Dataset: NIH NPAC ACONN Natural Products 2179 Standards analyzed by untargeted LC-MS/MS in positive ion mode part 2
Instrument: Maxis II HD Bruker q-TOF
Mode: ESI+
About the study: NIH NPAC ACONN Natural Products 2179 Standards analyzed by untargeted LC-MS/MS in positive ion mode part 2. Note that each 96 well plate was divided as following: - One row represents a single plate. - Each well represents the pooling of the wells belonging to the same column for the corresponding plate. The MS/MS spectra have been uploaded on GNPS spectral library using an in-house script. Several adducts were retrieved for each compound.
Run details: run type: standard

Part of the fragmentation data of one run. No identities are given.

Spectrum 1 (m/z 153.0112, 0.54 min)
78.9965 0.28; 97.0072 1.00; 101.0133 0.16; 104.9957 0.19; 108.9919 0.18; 109.0102 0.15; 110.0187 0.25; 123.0072 0.19; 140.9800 0.30; 141.0168 0.25

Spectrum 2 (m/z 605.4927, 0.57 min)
137.9240 0.12; 152.9465 0.55; 155.9346 0.12; 170.9579 1.00; 188.9662 0.15; 536.4856 0.12; 545.4880 0.91; 545.9850 0.18; 566.4856 0.13; 575.4944 0.22

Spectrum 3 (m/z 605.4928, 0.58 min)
137.9236 0.14; 152.9472 0.48; 155.9337 0.20; 168.9622 0.08; 170.9573 1.00; 188.9686 0.14; 545.4882 0.61; 545.9886 0.14; 565.9690 0.08; 575.4910 0.11

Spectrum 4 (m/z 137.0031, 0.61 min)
76.9987 0.16; 77.9877 0.20; 86.0044 0.44; 86.9939 0.79; 95.0087 0.77; 95.9982 1.00; 104.0151 0.33; 106.9995 0.19; 116.0061 0.58; 118.9461 0.20

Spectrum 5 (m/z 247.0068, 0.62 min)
125.0031 0.26; 140.9958 0.25; 143.0130 0.51; 143.9833 0.29; 159.0065 1.00; 168.9184 0.14; 168.9916 0.34; 171.9054 0.27; 186.9292 0.33; 187.0023 0.64

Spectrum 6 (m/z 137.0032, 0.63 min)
77.9896 0.26; 86.0031 0.19; 86.9931 0.57; 87.9285 0.07; 87.9996 0.08; 95.0095 1.00; 95.9980 0.67; 97.0030 0.13; 104.0147 0.38; 116.0059 0.21

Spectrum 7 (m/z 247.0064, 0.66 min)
125.0015 0.35; 140.9968 0.21; 143.0124 0.47; 143.9823 0.35; 153.8949 0.18; 159.0071 1.00; 168.9916 0.40; 171.9059 0.23; 186.9290 0.59; 187.0025 0.63

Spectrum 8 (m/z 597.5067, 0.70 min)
170.9580 0.14; 321.9253 0.10; 498.5020 0.21; 507.5082 0.12; 519.4892 0.24; 528.4966 1.00; 529.0083 0.13; 529.5101 0.18; 537.5048 0.15; 545.4839 0.12

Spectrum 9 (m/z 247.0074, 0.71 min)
140.9979 0.18; 143.0116 0.43; 143.9835 0.33; 153.8944 0.15; 159.0071 1.00; 168.9182 0.17; 168.9914 0.34; 171.9043 0.25; 186.9274 0.33; 187.0016 0.53

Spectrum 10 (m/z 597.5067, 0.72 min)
136.9727 0.17; 154.9870 0.18; 170.9557 0.16; 507.5045 0.17; 519.4874 0.23; 528.4981 1.00; 528.9991 0.27; 537.5021 0.29; 545.4857 0.16; 545.9689 0.17

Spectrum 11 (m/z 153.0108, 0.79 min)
78.9963 0.37; 97.0079 1.00; 101.0120 0.27; 104.9909 0.15; 108.9910 0.14; 110.0188 0.32; 123.0090 0.37; 132.0143 0.12; 140.9798 0.42; 141.0180 0.31

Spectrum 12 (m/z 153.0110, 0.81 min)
78.9959 0.55; 97.0074 1.00; 101.0143 0.31; 104.9936 0.18; 110.0199 0.40; 118.0149 0.15; 123.0071 0.37; 140.9790 0.17; 141.0164 0.34; 141.9870 0.18

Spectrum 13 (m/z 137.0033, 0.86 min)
76.9970 0.14; 77.9872 0.54; 86.0047 0.67; 86.9931 0.83; 95.0093 1.00; 96.0006 0.54; 104.0147 0.65; 107.0003 0.11; 116.0061 0.22; 125.0111 0.13

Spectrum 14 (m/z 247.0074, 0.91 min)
140.9976 0.15; 143.0111 0.50; 143.9847 0.28; 153.8937 0.23; 159.0070 1.00; 168.9184 0.22; 168.9905 0.22; 171.9042 0.43; 186.9271 0.41; 187.0032 0.51

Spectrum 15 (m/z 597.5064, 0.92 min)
136.9764 0.12; 154.9867 0.14; 170.9585 0.20; 498.4921 0.15; 499.0018 0.12; 519.4934 0.38; 528.4967 1.00; 529.0067 0.13; 537.5004 0.11; 565.9611 0.11

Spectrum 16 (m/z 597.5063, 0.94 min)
136.9753 0.11; 154.9842 0.12; 170.9543 0.12; 451.5027 0.11; 519.4869 0.34; 528.4935 1.00; 528.9855 0.16; 529.5008 0.20; 537.4905 0.15; 565.9608 0.11

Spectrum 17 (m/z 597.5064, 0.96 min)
136.9767 0.15; 154.9864 0.15; 170.9551 0.11; 172.9960 0.14; 451.5002 0.14; 519.4922 0.35; 528.4965 1.00; 528.9960 0.26; 537.5002 0.13; 545.9645 0.11

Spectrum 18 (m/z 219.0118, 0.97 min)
78.9998 0.06; 83.0598 0.06; 97.0082 0.06; 125.9718 0.06; 140.9982 0.16; 143.9831 0.39; 159.0083 1.00; 160.0071 0.12; 200.9975 0.07; 219.0110 0.08

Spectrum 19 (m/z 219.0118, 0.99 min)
90.9464 0.07; 97.0075 0.09; 122.9848 0.07; 140.9978 0.21; 143.9295 0.07; 143.9830 0.46; 158.9550 0.11; 159.0076 1.00; 201.0019 0.07; 219.0105 0.09

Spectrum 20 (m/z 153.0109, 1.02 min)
78.9968 0.54; 90.9794 0.22; 97.0069 1.00; 101.0138 0.19; 104.9941 0.18; 110.0188 0.25; 123.0112 0.18; 140.9794 0.27; 141.0168 0.26; 141.9890 0.19

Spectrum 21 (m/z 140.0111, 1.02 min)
78.9966 0.22; 81.0010 0.09; 97.0066 1.00; 99.0043 0.25; 101.9926 0.20; 122.9696 0.10; 124.9629 0.26; 124.9994 0.08; 125.9756 0.07; 131.9955 0.08

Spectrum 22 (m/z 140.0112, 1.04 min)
78.9969 0.56; 97.0060 0.51; 99.0021 1.00; 106.9565 0.21; 110.0089 0.13; 120.9902 0.22; 123.9786 0.21; 124.9664 0.24; 125.9744 0.13; 126.9813 0.11

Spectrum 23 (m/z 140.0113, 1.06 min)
78.9956 0.28; 91.9790 0.08; 97.0076 1.00; 99.0033 0.21; 101.9943 0.07; 104.9488 0.09; 119.0151 0.11; 122.9693 0.15; 124.9646 0.12; 125.9715 0.08

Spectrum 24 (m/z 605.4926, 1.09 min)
137.9238 0.17; 152.9471 0.56; 155.9340 0.19; 170.9578 1.00; 188.9679 0.24; 536.4830 0.11; 545.4890 0.83; 545.9910 0.15; 546.4929 0.13; 575.4954 0.17

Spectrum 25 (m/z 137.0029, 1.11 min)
77.9863 0.15; 86.0043 0.51; 86.9771 0.07; 86.9938 0.44; 95.0094 1.00; 95.9764 0.07; 95.9976 0.87; 104.0138 0.59; 105.0089 0.12; 116.0054 0.33

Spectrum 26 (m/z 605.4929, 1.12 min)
137.9220 0.10; 152.9482 0.51; 155.9338 0.22; 170.9583 1.00; 188.9696 0.15; 247.9331 0.11; 545.4890 0.81; 545.9910 0.13; 546.4842 0.09; 575.4944 0.15

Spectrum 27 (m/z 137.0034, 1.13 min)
77.9882 0.43; 86.0034 0.37; 86.9934 0.72; 95.0095 1.00; 95.9985 0.59; 97.0043 0.21; 104.0127 0.28; 109.9849 0.10; 116.0057 0.13; 125.0101 0.09

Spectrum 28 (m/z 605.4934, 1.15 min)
152.9478 0.58; 155.9339 0.18; 168.9631 0.10; 170.9578 1.00; 188.9693 0.20; 247.9336 0.12; 545.4882 0.93; 545.9891 0.25; 565.9619 0.10; 575.4921 0.25

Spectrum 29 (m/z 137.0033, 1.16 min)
77.9880 0.29; 86.0032 0.28; 86.9713 0.06; 86.9928 1.00; 95.0086 0.57; 95.9987 0.56; 97.0030 0.11; 100.9821 0.04; 104.0139 0.21; 125.0100 0.08

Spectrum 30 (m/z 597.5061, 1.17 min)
95.0096 0.10; 136.9732 0.19; 154.9855 0.16; 170.9617 0.18; 451.4986 0.19; 519.4954 0.19; 519.9855 0.13; 528.5004 1.00; 529.0041 0.38; 565.9695 0.12

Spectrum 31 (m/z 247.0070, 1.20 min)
125.0014 0.38; 143.0122 0.65; 143.9816 0.26; 153.8939 0.32; 159.0073 1.00; 168.9191 0.40; 168.9919 0.28; 171.9045 0.54; 186.9292 0.69; 187.0037 0.75

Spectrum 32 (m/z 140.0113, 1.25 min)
70.9775 0.25; 78.9974 0.87; 81.0180 0.21; 88.9919 0.31; 90.9847 0.29; 97.0061 0.69; 99.0028 1.00; 104.9566 0.20; 107.9487 0.21; 126.9958 0.42

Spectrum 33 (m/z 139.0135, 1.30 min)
78.9968 0.47; 79.0165 0.10; 88.9912 0.30; 95.0117 0.07; 95.9960 0.05; 97.0070 1.00; 102.9990 0.05; 104.9563 0.05; 108.9914 0.09; 125.0096 0.05

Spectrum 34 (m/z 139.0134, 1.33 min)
78.9956 0.17; 79.0190 0.08; 79.9842 0.08; 97.0068 1.00; 99.0024 0.07; 101.9944 0.09; 104.9567 0.09; 109.0114 0.07; 109.9598 0.08; 122.9673 0.21

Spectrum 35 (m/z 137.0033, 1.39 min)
77.9876 0.12; 86.0036 0.69; 86.9956 0.96; 87.9942 0.14; 88.9918 0.15; 90.0019 0.11; 95.0080 1.00; 95.9987 0.98; 97.0047 0.16; 104.0140 0.56

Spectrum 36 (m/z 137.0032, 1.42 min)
77.9876 0.22; 85.9997 0.13; 86.9933 0.78; 95.0090 1.00; 95.9984 0.97; 97.0047 0.09; 98.9945 0.07; 104.0140 0.34; 116.0082 0.18; 125.0123 0.10

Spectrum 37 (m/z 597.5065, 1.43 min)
152.9425 0.07; 154.9834 0.07; 173.0030 0.10; 395.4808 0.08; 451.4949 0.08; 507.4947 0.18; 519.4984 0.40; 528.4987 1.00; 528.9988 0.25; 565.9688 0.13

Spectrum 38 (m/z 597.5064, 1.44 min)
154.9849 0.18; 519.4934 0.27; 519.9979 0.18; 528.4954 1.00; 529.0003 0.17; 529.4932 0.13; 537.5048 0.14; 545.4937 0.14; 545.9600 0.12; 565.9720 0.16

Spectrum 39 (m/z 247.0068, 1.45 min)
125.0020 0.23; 140.9954 0.32; 143.0113 0.70; 143.9846 0.31; 159.0070 1.00; 168.9165 0.29; 168.9918 0.35; 171.9037 0.31; 186.9287 0.50; 187.0018 0.85

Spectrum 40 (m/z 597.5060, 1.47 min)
154.9851 0.09; 172.9986 0.12; 442.4880 0.06; 454.9419 0.07; 507.4993 0.11; 519.4927 0.39; 528.4974 1.00; 528.9950 0.25; 537.4980 0.06; 565.9655 0.06

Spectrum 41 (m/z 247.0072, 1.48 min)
125.9730 0.18; 140.9976 0.28; 143.0114 0.52; 143.9829 0.40; 153.8949 0.25; 159.0079 0.95; 168.9939 0.34; 171.9043 0.35; 186.9296 0.50; 187.0029 1.00

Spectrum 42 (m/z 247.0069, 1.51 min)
125.0002 0.26; 143.0125 0.29; 143.9830 0.32; 153.8936 0.23; 159.0075 1.00; 168.9178 0.17; 168.9922 0.26; 171.9051 0.38; 186.9303 0.48; 187.0025 0.60

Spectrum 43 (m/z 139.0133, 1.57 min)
78.9959 0.40; 86.9935 0.05; 97.0075 1.00; 99.0054 0.06; 100.9938 0.05; 104.9592 0.19; 109.0107 0.12; 115.0190 0.13; 120.9910 0.13; 124.9613 0.06

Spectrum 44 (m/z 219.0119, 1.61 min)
139.0019 0.05; 140.9964 0.14; 141.0174 0.09; 143.9314 0.07; 143.9838 0.43; 145.9773 0.06; 157.0062 0.07; 158.9553 0.12; 159.0077 1.00; 198.9968 0.05

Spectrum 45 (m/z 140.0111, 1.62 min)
78.9946 0.17; 79.0230 0.09; 80.9914 0.51; 88.9950 0.38; 90.9883 0.09; 97.0073 1.00; 99.0045 0.51; 100.0059 0.14; 118.9920 0.23; 122.9595 0.12

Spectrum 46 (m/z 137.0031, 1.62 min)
77.9899 0.13; 86.0058 0.10; 86.9913 0.40; 95.0093 1.00; 95.9989 0.70; 104.0146 0.42; 107.9891 0.07; 108.0092 0.05; 116.0023 0.04; 125.0102 0.14

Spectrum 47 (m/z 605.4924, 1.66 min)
152.9466 0.85; 155.9337 0.36; 170.9575 0.98; 188.9672 0.16; 247.9320 0.13; 536.4827 0.14; 545.4887 1.00; 545.9892 0.22; 546.4890 0.21; 575.4884 0.15

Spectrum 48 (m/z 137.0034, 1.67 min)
77.9872 0.25; 86.0023 0.32; 86.9923 0.76; 88.0004 0.07; 88.9920 0.09; 95.0094 1.00; 95.9984 0.98; 104.0148 0.53; 116.0042 0.20; 118.9481 0.08

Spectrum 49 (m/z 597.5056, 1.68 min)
136.9762 0.10; 154.9849 0.11; 250.9158 0.10; 498.4904 0.12; 507.5068 0.14; 519.4885 0.33; 528.4989 1.00; 528.9930 0.37; 537.5012 0.15; 565.9663 0.13

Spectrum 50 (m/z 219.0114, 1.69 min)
79.0206 0.05; 122.9827 0.05; 123.0230 0.06; 134.9567 0.06; 140.9983 0.10; 143.9833 0.38; 158.9575 0.09; 159.0064 1.00; 160.0160 0.05; 219.0139 0.15

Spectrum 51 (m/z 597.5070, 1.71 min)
95.0110 0.08; 170.9590 0.09; 172.9937 0.12; 451.4902 0.09; 451.9927 0.08; 519.4931 0.23; 528.4975 1.00; 528.9972 0.13; 537.5137 0.07; 565.9645 0.11

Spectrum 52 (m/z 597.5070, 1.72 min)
136.9748 0.16; 154.9870 0.11; 321.9337 0.19; 451.4954 0.16; 498.5045 0.23; 519.4941 0.25; 528.4982 1.00; 528.9935 0.16; 537.5013 0.22; 565.9613 0.13

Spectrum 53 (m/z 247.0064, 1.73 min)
125.0014 0.19; 143.0108 0.56; 143.9841 0.35; 153.8932 0.23; 159.0061 1.00; 168.9165 0.20; 168.9913 0.40; 171.9046 0.61; 186.9279 0.70; 187.0010 0.79

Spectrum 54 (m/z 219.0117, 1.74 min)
97.0079 0.14; 99.0001 0.16; 120.9844 0.08; 122.9854 0.13; 140.9974 0.20; 143.9308 0.13; 143.9837 0.63; 158.9853 0.18; 159.0075 1.00; 219.0095 0.17

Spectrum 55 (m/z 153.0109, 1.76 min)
78.9981 0.30; 79.0206 0.23; 97.0070 1.00; 101.0139 0.55; 104.9956 0.35; 110.0173 0.28; 122.9716 0.18; 123.0041 0.32; 141.0179 0.87; 141.9880 0.24

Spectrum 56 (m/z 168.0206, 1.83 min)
92.9925 0.19; 100.0005 1.00; 101.0044 0.31; 101.9979 0.82; 108.0164 0.82; 109.0052 0.28; 110.0151 0.11; 111.0041 0.15; 117.0205 0.11; 138.0177 0.27

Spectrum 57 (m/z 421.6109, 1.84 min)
85.0280 0.51; 87.0415 0.26; 98.9738 0.31; 105.0328 0.47; 236.0266 1.00; 254.0341 0.75; 257.0653 0.27; 336.0463 0.42; 392.0715 0.34; 410.0809 0.77

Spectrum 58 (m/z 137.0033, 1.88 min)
77.9885 0.39; 86.0029 0.34; 86.9926 0.73; 87.0489 0.06; 95.0091 0.92; 95.9988 1.00; 104.0135 0.63; 116.0062 0.27; 116.9959 0.06; 125.0108 0.09

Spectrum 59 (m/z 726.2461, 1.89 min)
115.0392 0.15; 120.0435 0.28; 138.0541 0.14; 162.0559 0.15; 198.0543 0.47; 216.0661 0.25; 264.0887 1.00; 282.0972 0.25; 300.1112 0.15; 432.1532 0.14

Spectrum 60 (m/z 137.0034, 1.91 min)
77.9875 0.18; 86.0047 0.27; 86.9925 0.56; 95.0090 1.00; 95.9995 0.41; 97.0046 0.15; 104.0153 0.54; 107.0026 0.17; 116.0058 0.17; 125.0109 0.09

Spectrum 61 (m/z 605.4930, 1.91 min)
137.9230 0.11; 152.9469 0.51; 155.9342 0.09; 170.9588 1.00; 188.9695 0.13; 536.4830 0.09; 545.4894 0.76; 545.9923 0.22; 546.4856 0.11; 575.4877 0.11

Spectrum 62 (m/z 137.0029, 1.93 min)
77.9876 0.21; 86.0022 0.41; 86.9927 0.61; 87.9931 0.19; 95.0081 1.00; 95.0907 0.11; 95.9977 0.82; 102.9523 0.14; 104.0141 0.69; 116.0047 0.22

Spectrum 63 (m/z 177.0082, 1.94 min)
86.0033 0.23; 86.9977 0.15; 95.0091 1.00; 96.0063 0.27; 104.0141 0.54; 105.0119 0.11; 116.0058 0.25; 117.0050 0.13; 125.0107 0.22; 147.0063 0.10

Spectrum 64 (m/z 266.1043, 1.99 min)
105.0350 0.21; 106.0639 0.21; 116.0510 0.20; 134.0611 1.00; 144.9477 0.16; 147.9494 0.14; 158.0603 0.33; 160.9531 0.41; 176.0706 0.18; 212.0723 0.26

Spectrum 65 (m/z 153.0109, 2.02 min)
78.9958 0.39; 79.0188 0.18; 97.0078 1.00; 101.0144 0.35; 104.9938 0.25; 110.0193 0.16; 118.0175 0.20; 123.0085 0.40; 140.9792 0.27; 141.0157 0.31

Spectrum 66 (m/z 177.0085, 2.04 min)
86.0027 0.28; 86.9943 0.21; 95.0089 1.00; 96.0056 0.32; 97.0023 0.13; 104.0145 0.61; 105.0118 0.15; 116.0055 0.24; 117.0038 0.15; 125.0108 0.16

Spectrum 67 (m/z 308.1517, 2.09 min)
74.9309 0.52; 98.0971 0.60; 123.0367 0.21; 152.9478 0.55; 165.0522 0.17; 167.0348 0.12; 170.9581 0.57; 188.9660 1.00; 193.0533 0.17; 308.1510 0.15

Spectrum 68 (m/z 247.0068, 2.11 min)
125.0019 0.23; 140.9964 0.20; 143.0113 0.27; 143.9821 0.33; 153.8943 0.27; 159.0065 1.00; 168.9911 0.30; 171.9048 0.46; 186.9275 0.65; 187.0016 0.52

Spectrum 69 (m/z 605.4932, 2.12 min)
137.9241 0.18; 152.9473 0.65; 155.9364 0.13; 170.9567 1.00; 172.9569 0.14; 188.9666 0.15; 247.9334 0.15; 545.4872 0.99; 545.9856 0.23; 575.4935 0.27

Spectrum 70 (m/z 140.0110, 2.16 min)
78.9592 0.12; 78.9948 0.29; 88.9876 0.12; 97.0075 1.00; 99.0023 0.79; 115.0256 0.07; 117.0158 0.07; 124.9614 0.24; 124.9905 0.11; 125.9715 0.09

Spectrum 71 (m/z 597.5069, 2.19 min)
154.9877 0.18; 172.9982 0.09; 451.4990 0.08; 498.4890 0.11; 519.4951 0.31; 519.9990 0.13; 520.4884 0.07; 528.4960 1.00; 529.0021 0.16; 565.9774 0.13

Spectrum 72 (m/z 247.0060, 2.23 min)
125.0022 0.30; 143.0120 0.42; 143.9832 0.33; 153.8932 0.30; 159.0071 1.00; 168.9166 0.24; 168.9925 0.30; 171.9055 0.55; 186.9278 0.65; 187.0031 0.72

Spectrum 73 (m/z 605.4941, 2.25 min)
137.9233 0.13; 152.9472 0.55; 155.9350 0.17; 170.9569 0.92; 173.9429 0.10; 545.4868 1.00; 545.9903 0.19; 546.4929 0.16; 565.9623 0.16; 575.4888 0.19

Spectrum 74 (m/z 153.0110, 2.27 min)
78.9952 0.41; 97.0072 1.00; 101.0134 0.55; 109.0100 0.24; 110.0177 0.29; 118.0167 0.16; 123.0064 0.25; 140.9795 0.41; 141.0157 0.37; 141.9867 0.17

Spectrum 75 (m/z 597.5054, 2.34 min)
152.9482 0.06; 154.9857 0.10; 170.9585 0.06; 507.5039 0.11; 519.4996 0.17; 519.9869 0.08; 528.4447 0.08; 528.4963 1.00; 528.9975 0.17; 565.9738 0.16

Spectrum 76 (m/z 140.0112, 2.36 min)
78.9981 0.35; 80.9923 0.24; 88.9861 0.13; 97.0073 1.00; 99.0016 0.72; 106.9512 0.10; 110.0050 0.12; 117.0099 0.12; 119.0124 0.13; 124.9647 0.24

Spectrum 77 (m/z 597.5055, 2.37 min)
172.9955 0.10; 247.9339 0.13; 451.4936 0.12; 507.4995 0.17; 519.4930 0.37; 528.4963 1.00; 528.9971 0.50; 529.4925 0.11; 537.5052 0.08; 565.9909 0.08

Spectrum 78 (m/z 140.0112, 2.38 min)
78.9963 0.54; 97.0054 1.00; 97.9955 0.09; 99.0037 0.63; 106.0144 0.11; 110.9843 0.06; 115.0233 0.11; 124.9620 0.14; 125.9707 0.08; 127.9574 0.09

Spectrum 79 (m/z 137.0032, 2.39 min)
77.9875 0.34; 86.0042 0.41; 86.9929 1.00; 87.9273 0.07; 95.0084 0.96; 95.9986 0.82; 97.0035 0.17; 104.0143 0.75; 116.0058 0.15; 116.9939 0.08

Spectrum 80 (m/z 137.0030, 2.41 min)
77.9885 0.20; 79.0175 0.08; 86.0025 0.12; 86.9927 1.00; 95.0088 0.98; 95.9979 0.90; 96.9997 0.13; 104.0138 0.76; 116.0052 0.12; 118.9945 0.10

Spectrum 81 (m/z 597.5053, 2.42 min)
136.9721 0.12; 451.4919 0.11; 519.4913 0.26; 519.9933 0.13; 528.4997 1.00; 528.9983 0.19; 529.4890 0.16; 537.5047 0.18; 537.9977 0.10; 565.9673 0.15

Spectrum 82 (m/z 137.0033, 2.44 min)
77.9873 0.36; 84.9869 0.05; 86.0022 0.18; 86.9933 1.00; 87.9950 0.18; 95.0088 0.89; 95.9982 1.00; 97.0053 0.10; 104.0150 0.70; 116.0066 0.07

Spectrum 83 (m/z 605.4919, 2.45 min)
152.9476 0.56; 155.9345 0.17; 170.9576 1.00; 172.9556 0.13; 188.9701 0.19; 247.9304 0.15; 536.4868 0.21; 545.4883 0.88; 545.9925 0.17; 575.4991 0.29

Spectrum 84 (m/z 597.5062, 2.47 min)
154.9856 0.24; 321.9447 0.10; 453.9494 0.11; 507.5146 0.13; 519.4936 0.31; 528.4962 1.00; 529.0003 0.22; 529.4944 0.10; 537.5012 0.26; 565.9670 0.20

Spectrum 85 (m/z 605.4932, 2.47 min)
137.9261 0.15; 152.9477 0.53; 155.9317 0.32; 170.9573 1.00; 188.9688 0.22; 247.9326 0.14; 545.4904 0.80; 545.9918 0.19; 546.4965 0.20; 575.4909 0.20

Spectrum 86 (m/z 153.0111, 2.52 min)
78.9959 0.39; 88.9914 0.10; 97.0065 1.00; 104.9958 0.10; 109.0122 0.14; 110.0178 0.23; 123.0090 0.13; 138.9968 0.14; 140.9793 0.24; 141.0166 0.30

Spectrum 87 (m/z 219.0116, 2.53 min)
97.0078 0.10; 120.9888 0.06; 125.9740 0.05; 134.9537 0.05; 140.9986 0.17; 143.9831 0.28; 144.9715 0.07; 158.9568 0.11; 159.0070 1.00; 219.0128 0.05

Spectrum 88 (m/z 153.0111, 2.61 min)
78.9962 0.43; 79.0203 0.11; 88.9929 0.13; 90.9784 0.13; 97.0068 1.00; 104.9940 0.15; 108.9926 0.11; 123.0074 0.19; 140.9788 0.13; 141.0175 0.20

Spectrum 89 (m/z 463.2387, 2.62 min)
79.0216 1.00; 107.0898 0.24; 119.0890 0.29; 121.1029 0.22; 133.1012 0.23; 199.1481 0.23; 303.1996 0.28; 314.1788 0.24; 331.1944 0.82; 349.1977 0.60

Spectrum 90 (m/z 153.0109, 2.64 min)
78.9959 0.11; 90.9783 0.14; 97.0081 1.00; 101.0145 0.15; 104.9976 0.10; 108.9891 0.09; 118.0155 0.20; 123.0091 0.21; 140.9781 0.12; 141.0161 0.23

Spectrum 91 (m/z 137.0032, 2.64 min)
77.9883 0.19; 86.0034 0.31; 86.9931 0.84; 87.9295 0.10; 87.9997 0.06; 95.0089 0.93; 95.9989 1.00; 97.0037 0.10; 104.0140 0.42; 116.0054 0.24

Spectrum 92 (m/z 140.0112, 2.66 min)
76.9638 0.08; 78.9981 0.26; 80.9929 0.27; 88.9918 0.23; 97.0076 1.00; 99.0035 0.56; 101.9941 0.19; 117.0144 0.12; 124.9640 0.11; 127.9509 0.08

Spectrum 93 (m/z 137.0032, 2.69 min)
76.9972 0.07; 77.9879 0.13; 86.0036 0.29; 86.9935 0.78; 87.9299 0.07; 95.0089 1.00; 95.9984 0.67; 104.0145 0.62; 105.0149 0.07; 116.0066 0.09

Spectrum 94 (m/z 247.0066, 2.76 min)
140.9956 0.13; 143.0121 0.48; 143.9836 0.34; 153.8940 0.16; 159.0068 1.00; 168.9161 0.14; 168.9891 0.17; 171.9046 0.24; 186.9280 0.25; 187.0018 0.42

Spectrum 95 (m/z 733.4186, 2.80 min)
119.0859 0.27; 187.1491 0.37; 285.1841 0.42; 301.1795 0.30; 303.1972 0.74; 313.1799 1.00; 319.1930 0.49; 331.1895 0.55; 349.2018 0.49; 367.2146 0.28

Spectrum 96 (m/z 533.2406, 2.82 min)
153.0565 0.25; 155.0723 0.28; 181.0501 1.00; 191.0704 0.24; 205.0857 0.34; 207.0641 0.37; 233.1183 0.22; 251.1290 0.64; 283.1205 0.80; 533.2411 0.87

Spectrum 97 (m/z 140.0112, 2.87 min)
78.9957 0.45; 80.9918 0.22; 88.9904 0.27; 97.0071 1.00; 99.0033 0.55; 117.0142 0.55; 118.9915 0.24; 119.0144 0.39; 124.9618 0.64; 125.0023 0.22

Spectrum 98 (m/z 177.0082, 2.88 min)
86.0037 0.41; 86.9955 0.14; 95.0084 1.00; 96.0067 0.38; 104.0140 0.52; 105.0126 0.15; 116.0054 0.33; 117.0033 0.14; 118.0008 0.14; 147.0052 0.14

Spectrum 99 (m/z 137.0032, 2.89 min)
77.9859 0.19; 86.0043 0.38; 86.9926 0.69; 87.9319 0.06; 87.9966 0.17; 95.0095 1.00; 95.9977 0.67; 97.0044 0.09; 104.0149 0.39; 116.0047 0.11

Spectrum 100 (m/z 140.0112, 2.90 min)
78.9960 1.00; 97.0079 0.96; 97.9925 0.12; 99.0028 0.41; 110.0091 0.19; 117.0114 0.24; 118.9906 0.14; 120.9841 0.10; 122.9853 0.13; 125.9752 0.19
